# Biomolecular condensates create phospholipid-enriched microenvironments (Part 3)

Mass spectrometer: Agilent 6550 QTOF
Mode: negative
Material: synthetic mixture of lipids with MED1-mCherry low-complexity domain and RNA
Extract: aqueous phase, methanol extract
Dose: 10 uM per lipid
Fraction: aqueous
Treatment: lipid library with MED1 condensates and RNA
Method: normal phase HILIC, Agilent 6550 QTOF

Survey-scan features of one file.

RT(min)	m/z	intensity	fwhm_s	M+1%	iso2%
19.80	293.089	5.4e5	223	-	-
19.90	292.087	3.1e6	217	-	-
19.90	294.091	5.5e4	215	-	-
20.01	351.050	4.0e4	182	-	-
20.33	273.073	9.0e4	333	-	-
20.54	289.279	4.5e4	22	-	-
20.91	291.149	1.4e6	38	-	-
20.99	289.279	4.2e4	13	-	-
21.45	154.952	4.4e4	7	-	-
21.59	650.101	4.3e4	207	-	-
22.46	292.892	1.1e5	300	-	-
22.69	439.876	6.1e4	204	-	-
22.78	286.954	4.9e4	262	-	-
22.79	337.899	8.9e4	244	-	-
22.83	352.913	6.9e4	237	-	-
22.86	336.899	3.4e5	248	-	-
22.86	379.909	1.8e5	193	-	-
22.88	272.937	1.6e5	259	-	-
22.88	335.902	8.2e4	240	-	-
22.88	393.925	8.0e4	159	-	-
22.88	441.873	4.3e4	210	-	-
22.88	271.941	4.1e4	254	-	-
22.91	544.847	4.6e4	186	-	-
22.93	454.889	4.3e4	193	-	-
22.94	364.930	9.6e4	243	-	-
22.94	498.895	6.3e4	125	-	-
22.94	338.897	6.0e4	245	-	-
22.98	350.915	3.9e5	238	-	-
22.98	258.922	2.3e5	257	-	-
22.98	485.880	8.3e4	159	-	-
22.98	233.925	4.5e4	252	-	-
22.99	440.873	1.3e5	207	-	-
22.99	587.856	7.0e4	150	-	-
22.99	395.921	5.3e4	146	-	-
23.01	232.925	3.0e5	264	-	-
23.01	382.904	7.6e4	183	22	-
23.02	483.883	1.5e5	149	-	-
23.02	588.854	8.9e4	141	46	32
23.02	276.932	5.7e4	251	-	-
23.02	259.921	4.7e4	256	-	-
23.02	234.923	4.2e4	278	-	-
23.04	453.998	2.6e5	212	20	-
23.04	484.880	2.3e5	159	-	-
23.04	394.922	1.8e5	157	-	-
23.04	310.902	7.2e4	311	24	-
23.04	292.946	5.2e4	206	19	-
23.04	260.919	4.5e4	256	-	-
23.06	380.906	4.0e5	196	27	-
23.06	351.914	9.7e4	226	-	-
23.06	257.925	6.0e4	241	-	-
23.06	486.878	5.1e4	170	-	-
23.06	497.898	4.4e4	104	-	-
23.07	349.918	1.0e5	238	-	-
23.12	246.941	1.5e5	259	-	-
23.12	290.948	4.2e4	259	-	-
23.14	408.937	4.4e4	152	34	20
23.19	340.001	5.7e4	184	-	-
23.21	316.944	6.1e4	136	-	-
23.26	285.988	5.1e4	98	-	-
23.27	302.929	7.9e4	138	-	-
23.45	215.068	4.8e4	83	-	-
23.62	305.100	9.1e6	83	12	-
23.62	233.078	5.0e4	77	-	-
23.69	307.104	1.9e5	83	-	-
23.70	290.100	4.1e5	91	-	-
23.74	343.996	1.2e6	214	14	3
23.75	194.906	8.4e4	130	-	-
23.75	342.000	7.8e4	221	-	-
24.51	138.988	6.0e4	438	-	-
24.71	153.003	6.6e4	158	-	-
24.96	141.017	7.3e5	45	-	-
24.98	164.985	3.9e4	48	-	-
25.06	267.014	4.6e4	21	19	18
25.08	266.018	3.9e4	19	-	-
25.08	310.024	3.9e4	22	-	-
25.32	156.991	5.9e5	7	5	8
25.32	329.039	1.8e5	10	13	10
25.32	366.995	4.6e4	6	15	23
25.32	343.054	4.2e4	9	-	-
25.84	305.051	1.7e5	200	-	-
